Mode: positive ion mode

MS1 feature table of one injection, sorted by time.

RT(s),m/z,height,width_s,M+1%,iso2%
698,288.627,2.7e1,3,-,-
698,471.251,2.5e1,3,-,-
698,543.285,2.4e1,4,-,-
698,278.621,1.7e1,6,-,-
698,281.092,1.3e1,2,-,-
698,287.123,1.3e1,5,-,-
699,507.264,6.1e1,10,-,-
699,110.019,2.6e1,5,-,-
699,130.966,1.8e1,4,-,-
699,539.749,1.8e1,4,-,-
699,101.068,1.6e1,6,-,-
699,309.029,1.4e1,3,-,-
700,570.231,1.5e1,4,-,-
701,262.224,2.9e1,5,-,-
701,182.967,2.0e1,8,-,-
701,511.239,1.8e1,5,-,-
701,406.177,1.8e1,6,-,-
702,111.978,1.4e1,4,-,-
702,598.300,1.2e1,4,-,-
702,497.313,5.6e1,3,31,-
702,243.210,3.9e1,6,-,-
702,309.211,3.1e1,5,-,-
702,533.346,3.0e1,8,-,-
702,1051.590,1.9e1,2,-,-
702,158.006,1.9e1,5,-,-
703,571.237,3.0e1,4,-,-
703,553.270,2.7e1,11,-,-
704,489.247,2.7e1,5,-,-
704,112.516,2.1e1,12,-,-
706,139.989,4.4e1,7,-,-
707,141.961,4.5e1,11,-,-
707,140.995,1.8e1,4,-,-
707,111.983,1.3e1,4,-,-
707,143.957,3.8e1,5,-,-
707,523.276,2.6e1,6,-,-
708,520.327,3.4e1,3,-,-
708,157.999,2.1e1,5,-,-
708,243.889,1.5e1,6,-,-
709,128.949,2.5e1,11,-,-
709,1104.050,1.3e1,4,-,-
710,1103.777,1.9e1,3,-,-
710,507.255,1.6e1,7,-,-
711,261.224,1.6e1,6,-,-
711,143.961,2.9e1,16,-,-
711,241.881,1.3e1,6,-,-
712,128.952,2.4e1,4,-,-
712,433.233,1.9e1,5,-,-
712,145.954,1.2e1,4,-,-
712,616.460,2.1e1,4,-,-
713,489.252,3.6e1,4,-,-
713,186.952,2.1e1,3,-,-
713,335.141,1.7e1,8,-,-
713,100.014,1.3e1,9,-,-
713,478.275,1.3e1,4,-,-
714,454.289,5.6e1,4,-,-
714,529.407,1.9e1,8,-,-
715,241.886,1.8e1,3,-,-
715,184.985,2.9e1,6,-,-
716,158.964,5.0e1,2,-,-
716,113.963,3.9e1,20,-,-
716,542.420,2.2e1,3,-,-
716,467.355,2.3e1,4,-,-
717,454.370,6.1e1,4,-,-
717,507.278,2.8e1,2,-,-
717,128.948,2.0e1,7,-,-
718,572.433,3.1e1,5,-,-
718,533.357,1.9e1,7,-,-
718,143.961,2.9e1,6,-,-
718,482.393,1.5e1,7,-,-
719,291.250,3.2e1,4,-,-
719,434.229,1.3e1,4,-,-
720,158.964,4.7e1,13,-,-
720,165.980,1.2e1,5,-,-
720,489.266,6.0e1,4,-,-
720,425.366,3.1e1,5,-,-
720,112.518,2.0e1,13,-,-
721,433.234,3.0e1,7,-,-
721,471.240,2.4e1,10,-,-
722,100.508,4.1e1,36,-,-
722,371.277,3.3e1,4,-,-
722,381.331,2.8e1,3,-,-
722,140.996,2.2e1,16,-,-
722,617.452,1.3e1,4,-,-
722,542.412,2.8e1,6,-,-
723,529.400,2.7e1,3,-,-
723,445.313,6.3e1,4,-,-
723,572.427,6.2e1,7,28,-
723,415.301,4.1e1,4,-,-
723,433.226,3.5e1,5,-,-
724,485.392,3.7e1,3,-,-
724,545.392,1.3e1,4,-,-
724,130.011,1.3e1,3,-,-
724,117.957,1.3e1,5,-,-
725,415.294,6.1e1,5,-,-
725,556.426,2.4e1,3,-,-
725,184.985,3.4e1,4,-,-
725,533.356,3.1e1,4,-,-
725,579.280,3.0e1,6,-,-
725,143.958,2.9e1,8,-,-
725,437.340,1.9e1,5,-,-
725,145.952,1.6e1,3,-,-
726,455.289,5.8e1,10,-,-
726,467.350,4.9e1,5,-,-
726,110.017,3.5e1,54,-,-
726,433.234,3.3e1,5,-,-
726,542.419,3.2e1,4,-,-
726,337.292,2.0e1,3,-,-
726,512.402,4.7e1,8,-,-
726,402.286,4.5e1,3,-,-
726,141.985,2.4e1,6,-,-
726,417.244,1.1e1,4,-,-
727,489.334,6.4e1,3,32,-
728,292.257,1.2e1,5,-,-
729,130.964,1.5e1,5,-,-
729,417.257,1.5e1,3,-,-
729,415.216,1.3e1,4,-,-
730,367.316,2.5e1,4,-,-
730,113.011,1.9e1,5,-,-
730,373.230,1.2e1,4,-,-
730,438.372,3.6e1,4,-,-
730,459.323,3.5e1,7,-,-
730,140.993,2.1e1,4,-,-
730,112.517,1.9e1,7,-,-
731,415.299,6.8e1,11,-,-
731,130.970,1.3e1,3,-,-
731,305.264,1.7e1,3,-,-
732,393.317,2.9e1,7,-,-
732,130.970,1.3e1,3,-,-
732,523.355,6.4e1,6,-,-
733,394.349,4.4e1,10,-,-
733,143.962,2.5e1,5,-,-
733,165.989,1.2e1,5,-,-
733,327.244,2.1e1,5,-,-
734,371.271,5.4e1,14,-,-
734,349.295,3.9e1,6,-,-
734,262.147,3.0e1,3,-,-
734,128.948,1.6e1,3,-,-
734,349.288,3.7e1,9,-,-
734,459.325,2.4e1,9,-,-
735,598.284,2.7e1,5,-,-
735,327.251,2.4e1,7,-,-
735,597.284,1.6e1,8,-,-
735,576.398,1.6e1,5,-,-
735,158.964,4.3e1,3,-,-
735,276.626,1.6e1,4,-,-
735,130.967,1.4e1,5,-,-
736,518.322,2.8e1,4,-,-
736,339.281,1.5e1,5,-,-
737,113.963,3.9e1,14,-,-
737,143.956,2.9e1,4,-,-
737,472.360,1.5e1,4,-,-
737,393.326,1.4e1,5,-,-
737,580.287,1.3e1,6,-,-
738,480.301,3.9e1,5,-,-
738,158.961,4.4e1,3,-,-
738,488.354,2.8e1,4,-,-
738,112.512,2.0e1,5,-,-
738,544.339,1.3e1,3,-,-
739,158.001,2.2e1,4,-,-
739,597.293,1.9e1,4,47,-
739,295.233,1.2e1,6,-,-
739,184.987,3.8e1,6,-,-
739,115.962,3.1e1,3,-,-
739,154.968,1.3e1,5,-,-
740,186.967,3.0e1,4,-,-
740,140.996,2.5e1,15,-,-
740,240.100,1.5e1,3,-,-
741,128.951,1.6e1,3,-,-
741,394.339,2.1e1,5,-,-
742,141.964,5.1e1,9,-,-
742,165.986,1.3e1,3,-,-
742,112.516,2.3e1,12,-,-
742,600.464,1.9e1,5,-,-
742,415.222,1.3e1,5,-,-
743,349.295,1.9e1,5,-,-
743,703.385,1.4e1,2,-,-
743,158.962,4.4e1,12,-,-
743,336.313,1.2e1,4,-,-
744,130.967,1.7e1,4,-,-
745,182.967,2.6e1,6,-,-
745,371.267,1.6e1,6,-,-
745,101.068,1.3e1,3,-,-
746,350.322,1.6e1,6,-,-
746,644.474,1.2e1,4,-,-
747,117.958,2.0e1,6,-,-
747,703.391,1.7e1,4,-,-
747,137.965,1.4e1,5,-,-
748,139.987,5.6e1,25,-,-
748,141.986,1.9e1,5,-,-
749,128.950,2.6e1,5,-,-
749,157.998,1.8e1,7,-,-
750,335.255,3.4e1,3,-,-
750,556.422,3.3e1,6,-,-
751,451.358,1.2e1,2,-,-
752,141.958,3.9e1,5,-,-
752,140.992,2.7e1,6,-,-
752,600.456,1.9e1,5,-,-
753,481.311,2.6e1,4,-,-
753,128.953,1.7e1,4,-,-
754,100.011,1.9e1,6,-,-
754,100.508,5.1e1,29,-,-
754,101.071,1.5e1,5,-,-
755,113.964,3.6e1,31,-,-
755,142.991,1.4e1,13,-,-
757,313.899,1.3e1,7,-,-
757,111.519,3.9e1,56,-,-
758,115.962,2.1e1,5,-,-
759,112.516,2.6e1,10,-,-
759,141.962,4.3e1,6,-,-
760,496.402,1.7e1,4,-,-
760,158.961,4.4e1,8,-,-
761,473.342,5.8e1,13,-,-
761,512.410,4.9e1,9,-,-
761,149.019,2.5e1,8,-,-
761,424.347,2.0e1,5,-,-
761,143.960,4.2e1,11,-,-
761,182.967,3.8e1,5,-,-
761,117.957,1.5e1,4,-,-
762,482.391,1.4e1,3,-,-
763,111.521,3.9e1,8,-,-
763,407.329,2.8e1,4,-,-
763,140.996,2.4e1,10,-,-
763,241.884,2.4e1,3,-,-
763,517.368,2.4e1,3,-,-
763,474.336,2.1e1,5,-,-
763,223.989,1.5e1,8,-,-
763,524.294,1.4e1,5,-,-
764,512.400,3.8e1,3,-,-
764,468.386,5.2e1,9,-,-
765,496.411,1.7e1,3,-,-
765,137.968,1.2e1,5,-,-
766,430.310,2.4e1,5,-,-
766,438.382,2.1e1,6,-,-
767,452.387,3.1e1,3,-,-
767,424.361,3.0e1,6,-,-
767,158.964,3.9e1,7,-,-
767,512.412,3.1e1,6,-,-
767,165.991,1.5e1,4,-,-
768,143.961,4.5e1,7,-,-
768,429.316,7.0e1,17,-,-
768,110.017,3.4e1,27,-,-
768,128.954,1.3e1,7,-,-
769,468.390,3.3e1,8,-,-
769,622.365,2.8e1,5,-,-
769,111.518,4.1e1,20,-,-
769,245.878,1.3e1,5,-,-
770,158.005,1.9e1,4,-,-
770,243.884,2.4e1,9,-,-
770,101.068,1.5e1,12,-,-
771,407.332,3.4e1,4,-,-
771,117.958,1.3e1,9,-,-
772,113.014,2.9e1,47,-,-
772,509.283,2.7e1,4,-,-
773,140.994,3.3e1,16,-,-
774,141.959,4.4e1,4,-,-
774,157.999,1.9e1,4,-,-
774,117.962,1.7e1,11,-,-
775,363.309,4.0e1,7,-,-
775,506.309,1.4e1,5,-,-
776,241.883,2.1e1,5,-,-
776,145.952,1.8e1,8,-,-
776,385.289,6.1e1,12,-,-
776,143.958,3.9e1,17,-,-
776,141.982,2.8e1,8,-,-
777,812.447,3.5e1,5,-,-
777,496.413,1.4e1,5,-,-
777,548.358,1.4e1,4,-,-
777,491.262,2.6e1,4,-,-
777,468.385,2.5e1,6,-,-
777,874.493,1.5e1,4,-,-
778,510.320,3.0e1,3,-,-
778,468.377,2.6e1,7,-,-
778,142.990,1.2e1,6,-,-
778,143.963,4.5e1,9,-,-
780,115.965,3.2e1,64,-,-
780,614.467,1.6e1,5,-,-
780,137.961,1.5e1,4,-,-
780,531.262,2.2e1,11,-,-
781,186.970,2.8e1,4,-,-
781,580.317,2.4e1,4,-,-
781,319.287,1.5e1,5,-,-
781,182.967,3.0e1,12,-,-
782,184.984,5.4e1,24,-,-
782,614.456,1.4e1,4,-,-
782,545.377,3.9e1,5,-,-
783,549.406,6.6e1,11,-,-
783,511.343,1.3e1,4,-,-
783,890.535,6.1e1,6,-,-
783,466.209,4.9e1,5,-,-
783,141.981,2.5e1,6,-,-
783,473.249,1.7e1,2,-,-
784,366.364,5.7e1,3,-,-
784,712.457,5.2e1,5,24,-
784,659.356,5.1e1,8,43,-
784,335.260,3.6e1,5,-,-
784,141.988,2.9e1,9,-,-
784,622.356,2.6e1,4,-,-
784,589.355,1.6e1,3,-,-
784,509.281,5.5e1,12,-,-
784,712.471,5.4e1,6,23,-
784,891.523,3.2e1,7,-,-
784,408.361,2.7e1,3,-,-
784,303.684,2.0e1,3,-,-
784,927.431,1.8e1,4,-,-
784,926.420,1.7e1,3,-,-
785,464.215,2.4e1,5,-,-
785,595.295,2.1e1,3,-,-
785,364.342,2.7e1,5,-,-
786,113.966,3.1e1,7,-,-
787,245.886,1.6e1,6,-,-
787,101.504,1.5e1,4,-,-
787,100.012,1.4e1,9,-,-
787,186.981,2.3e1,3,-,-
787,634.447,2.1e1,8,-,-
788,385.281,1.9e1,4,-,-
788,101.070,1.5e1,6,-,-
788,394.342,1.4e1,4,-,-
788,408.358,2.0e1,4,-,-
788,570.448,1.9e1,3,-,-
788,491.162,1.4e1,3,-,-
788,424.356,1.2e1,4,-,-
789,145.954,2.3e1,7,-,-
789,545.380,3.7e1,5,-,-
789,466.712,1.3e1,5,92,-
790,532.404,5.0e1,4,-,-
790,493.172,1.4e1,3,-,-
790,101.508,1.1e1,4,-,-
790,158.961,2.9e1,4,-,-
790,550.418,2.1e1,5,-,-
790,117.961,1.5e1,9,-,-
792,241.887,2.4e1,4,-,-
792,570.455,2.2e1,5,-,-
793,366.371,6.0e1,22,-,-
793,408.365,1.8e1,4,-,-
793,575.420,1.6e1,5,-,-
793,353.265,5.0e1,9,-,-
794,111.520,5.5e1,28,-,-
795,165.989,2.1e1,10,-,-
796,110.018,3.0e1,35,-,-
796,526.431,3.1e1,6,-,-
796,491.157,2.7e1,5,-,-
797,417.230,3.9e1,6,-,-
797,145.952,2.5e1,4,-,-
797,144.980,1.5e1,4,-,-
797,142.985,1.5e1,3,-,-
797,531.373,2.1e1,4,-,-
798,112.517,3.1e1,28,-,-
798,457.222,2.3e1,9,-,-
798,182.964,2.4e1,5,-,-
799,417.238,6.4e1,8,-,-
800,184.986,5.5e1,13,-,-
800,158.961,3.4e1,7,-,-
800,143.960,5.8e1,10,-,-
800,141.982,3.4e1,7,-,-
800,125.962,1.2e1,3,-,-
801,243.886,3.2e1,9,-,-
801,145.962,2.6e1,4,-,-
801,290.599,1.6e1,6,-,-
802,483.264,3.5e1,4,-,-
802,338.271,3.2e1,6,-,-
802,113.014,3.0e1,52,-,-
803,491.166,2.8e1,7,-,-
803,509.278,2.1e1,7,-,-
803,869.491,1.4e1,4,-,-
804,113.963,2.3e1,17,-,-
804,165.990,1.9e1,8,-,-
804,466.269,3.8e1,6,-,-
805,186.975,3.1e1,3,-,-
805,448.245,2.2e1,4,-,-
805,100.012,2.1e1,17,-,-
805,436.236,1.2e1,4,-,-
806,505.243,5.1e1,4,-,-
806,302.975,3.4e1,7,-,-
806,354.281,2.5e1,7,-,-
807,141.988,2.8e1,4,-,-
807,113.969,1.8e1,6,-,-
807,304.976,1.6e1,4,-,-
807,532.356,1.4e1,5,-,-
807,158.964,2.2e1,4,-,-
807,128.948,1.3e1,3,-,-
807,137.961,1.2e1,4,-,-
808,243.882,4.2e1,5,-,-
808,245.876,1.4e1,6,-,-
808,336.327,5.1e1,5,-,-
809,531.376,2.0e1,6,-,-
809,482.395,1.7e1,10,-,-
809,270.093,4.1e1,3,-,-
809,313.265,1.8e1,10,-,-
810,483.267,5.1e1,5,-,-
811,271.098,2.2e1,12,-,-
811,138.980,1.3e1,6,-,-
811,184.987,6.2e1,4,-,-
811,487.345,3.0e1,7,-,-
811,366.373,2.9e1,6,-,-
811,182.966,2.8e1,4,-,-
811,304.969,2.1e1,6,-,-
811,435.242,1.9e1,4,-,-
811,284.908,1.6e1,5,-,-
812,141.957,2.7e1,12,-,-
812,541.186,4.4e1,4,-,-
